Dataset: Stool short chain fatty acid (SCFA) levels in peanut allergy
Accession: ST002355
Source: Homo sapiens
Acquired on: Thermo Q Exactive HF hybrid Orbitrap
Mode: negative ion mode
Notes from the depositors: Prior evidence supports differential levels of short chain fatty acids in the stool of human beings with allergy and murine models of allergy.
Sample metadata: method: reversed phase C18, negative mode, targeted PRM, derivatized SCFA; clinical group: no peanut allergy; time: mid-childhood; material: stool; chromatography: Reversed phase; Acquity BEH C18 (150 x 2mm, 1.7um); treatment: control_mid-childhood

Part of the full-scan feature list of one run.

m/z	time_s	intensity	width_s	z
153.8677	579	7.9e3	6	-
322.8872	579	7.4e3	8	-
207.8776	579	5.8e3	2	-
459.2396	579	2.3e4	2	-
356.0238	579	8.3e3	2	-
248.0800	579	8.5e3	8	-
326.0165	579	8.4e3	11	-
293.0230	579	7.7e3	4	-
216.9370	579	7.5e3	6	-
277.8770	580	1.2e4	82	-
203.8441	580	6.7e3	3	-
281.0257	580	6.7e3	5	-
329.2338	580	7.0e3	3	-
336.1571	580	1.2e4	3	-
275.0126	580	7.7e3	3	-
196.9839	580	6.4e3	5	-
440.1330	580	3.0e4	3	-
476.1096	580	1.4e4	2	-
166.0138	580	1.0e4	30	-
277.0112	580	9.3e3	15	-
343.0227	580	7.3e3	6	-
257.0220	580	7.2e3	2	-
235.0035	580	7.1e3	2	-
459.0481	580	6.2e3	2	-
235.9905	581	1.9e4	4	-
366.9838	581	7.3e3	3	-
242.0138	581	7.1e3	2	-
315.0740	581	2.2e4	3	-
245.0048	581	9.1e3	14	-
324.0174	581	7.3e3	3	-
439.0040	581	6.3e3	3	-
402.1473	581	8.1e3	2	-
392.0051	581	7.0e3	1	-
313.1650	581	1.1e4	43	-
250.1451	582	7.5e3	6	-
407.0352	582	7.0e3	3	-
360.9934	582	7.4e3	3	-
185.0273	582	7.2e3	2	-
235.0976	582	9.4e3	6	-
222.0883	582	9.3e3	7	-
396.9945	582	7.8e3	2	-
197.0027	582	1.1e4	15	-
379.1566	582	9.7e3	18	-
156.8940	582	8.7e3	6	-
174.9258	582	8.2e3	15	-
219.9499	582	8.0e3	3	-
377.0245	582	7.5e3	8	-
232.9446	582	7.0e3	3	-
261.0167	583	2.1e4	14	-
174.9981	583	1.5e4	4	-
282.9540	583	9.0e3	9	-
174.9144	583	7.9e3	2	-
265.0671	583	7.3e3	8	-
245.0217	583	6.9e3	3	-
346.9978	583	6.7e3	2	-
197.0755	583	6.7e3	2	-
185.0026	583	1.2e4	31	-
431.2292	583	1.0e4	1	-
409.0510	583	9.8e3	1	-
368.8900	583	9.1e3	24	-
304.9155	583	9.4e3	9	-
163.9406	583	8.6e3	14	-
286.9925	583	8.3e3	10	-
230.9089	583	8.3e3	4	-
437.2762	584	1.9e4	15	-
236.9955	584	8.8e3	3	-
219.8453	584	7.8e3	5	-
155.8733	584	7.7e3	7	-
247.9238	584	6.5e3	3	-
159.9811	584	8.8e3	10	-
405.0009	584	8.6e3	13	-
406.0206	584	8.4e3	3	-
212.9978	584	8.1e3	4	-
260.0046	584	7.4e3	4	-
162.9980	584	7.0e3	2	-
290.9916	584	1.2e4	14	-
227.0109	584	7.0e3	2	-
200.9191	584	6.4e3	3	-
236.9791	585	9.3e3	9	-
330.8996	585	8.4e3	11	-
235.0035	585	7.6e3	2	-
195.0070	585	6.5e3	3	-
235.9904	585	1.9e4	4	-
287.0166	585	1.9e4	23	-
286.9763	585	1.7e4	9	-
417.0374	585	6.7e3	5	-
267.9091	585	8.7e3	12	-
333.8986	585	7.8e3	3	-
377.0446	585	7.8e3	3	-
257.0220	585	7.6e3	9	-
301.0320	585	6.5e3	3	-
257.0822	585	1.5e4	3	-
187.0383	585	7.6e3	2	-
155.8734	585	7.6e3	2	-
475.0229	585	6.6e3	1	-
327.9743	586	1.0e4	53	-
329.0073	586	9.8e3	31	-
429.0008	586	7.7e3	7	-
254.9864	586	6.9e3	1	-
342.0078	586	8.9e3	8	-
